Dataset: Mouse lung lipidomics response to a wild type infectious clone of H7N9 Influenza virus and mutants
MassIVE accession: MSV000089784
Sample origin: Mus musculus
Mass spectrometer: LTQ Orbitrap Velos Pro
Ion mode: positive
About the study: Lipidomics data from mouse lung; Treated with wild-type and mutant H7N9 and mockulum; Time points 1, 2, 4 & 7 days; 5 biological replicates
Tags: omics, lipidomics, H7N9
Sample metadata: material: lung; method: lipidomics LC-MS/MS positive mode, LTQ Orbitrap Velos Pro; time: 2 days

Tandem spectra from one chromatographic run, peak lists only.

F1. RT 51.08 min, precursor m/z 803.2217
strong (>30%): 184.0504 618.7652 650.7095 662.8989 743.7360 744.5609 745.5967 784.7794 785.6984
medium (5-30%): 185.1791 415.4540 523.5984 564.1171 619.6188 620.7235 631.8274 635.6423 638.3370 671.8838 740.5280 760.7133 771.5682

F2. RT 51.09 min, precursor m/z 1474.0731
strong (>30%): 690.6299 742.7246 754.7167 784.6087
medium (5-30%): 559.5967 573.1189 704.7355 716.6177 720.7729 734.7174 755.6182 758.7265 768.7114 785.8669 798.5649 855.4043 880.8666 908.5946 942.3900 967.6814 1415.0105 1428.1821

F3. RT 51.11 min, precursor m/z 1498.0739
strong (>30%): 706.5696 707.6531 708.7303 732.6940 740.7683 748.6993 755.2175 758.8209 765.6865 780.6450 784.7786 790.8292 791.7837 792.7530 890.6991 891.6488 973.8850 1118.9955 1132.6229 1439.2795 1480.2809
medium (5-30%): 778.9594

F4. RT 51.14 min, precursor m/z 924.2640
strong (>30%): 429.0641 889.1935
medium (5-30%): 341.1046 355.1205 371.1903 445.2197 503.3243 888.0847

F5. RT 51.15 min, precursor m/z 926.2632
strong (>30%): 891.1993
medium (5-30%): 355.1614 356.1353 372.1830 429.0840 430.2703 431.1902 464.9151 519.2122 780.6892 866.8938 889.9144 892.1227
weak (<5%): 357.1428 503.3145

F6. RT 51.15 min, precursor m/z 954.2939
strong (>30%): 341.0912 343.0936 355.0734 356.1267 371.1441 429.1507 430.1157 431.1888 891.0961
medium (5-30%): 267.1201 281.1364 325.0255 342.1133 357.2131 372.0400 373.1607 432.0863 445.2382 446.2109 447.2155 505.3011 849.5468

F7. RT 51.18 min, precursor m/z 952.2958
strong (>30%): 355.0858 429.1542 889.2458
medium (5-30%): 267.0161 281.0945 341.0486 371.0871 445.2612 503.2378 519.2699
weak (<5%): 297.0986

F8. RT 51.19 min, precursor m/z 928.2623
strong (>30%): 893.1475
medium (5-30%): 269.0427 281.0660 341.0186 343.1708 353.6553 355.1592 357.1346 358.1153 375.2350 430.2466 431.1804 432.1428 433.1174 580.1930 894.1129
weak (<5%): 429.1801 568.4287

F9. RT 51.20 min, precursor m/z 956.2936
strong (>30%): 357.2177 429.2181 430.1941 431.1743 432.1541 433.2371 893.3770
medium (5-30%): 269.0055 281.1837 283.0466 326.0330 355.3791 356.1274 358.1341 359.2216 371.1321 373.2023 447.3427 448.2344 505.2247 521.3917 922.6385

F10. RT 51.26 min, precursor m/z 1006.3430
strong (>30%): 277.1440 555.3565 589.4838 622.7611 671.2097 807.8784 845.8402 947.0021 948.3491 962.9030 987.9045 988.8424
medium (5-30%): 306.9908 625.5790 761.6324 864.9504 874.8433 881.7406 890.7349 943.0024 970.9344 989.8027

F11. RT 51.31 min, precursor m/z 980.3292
strong (>30%): 221.2451 281.0777 355.2588 429.1382 503.2412 961.8051 962.8333
medium (5-30%): 325.0352 339.1810 340.9754 354.3153 415.0257 529.4556 623.0507 685.4495 722.2173 903.5670 935.8889 937.8206 944.8217 951.3650 963.6041

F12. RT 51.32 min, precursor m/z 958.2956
strong (>30%): 283.0001 343.0718 344.1903 357.0850 358.1316 359.2397 374.1309 430.2010 431.1706 432.1412 433.2451 434.1783 448.1141 522.2455 894.6072 895.4214
medium (5-30%): 252.9576 285.1102 348.1948 373.2346 417.1277 796.6614
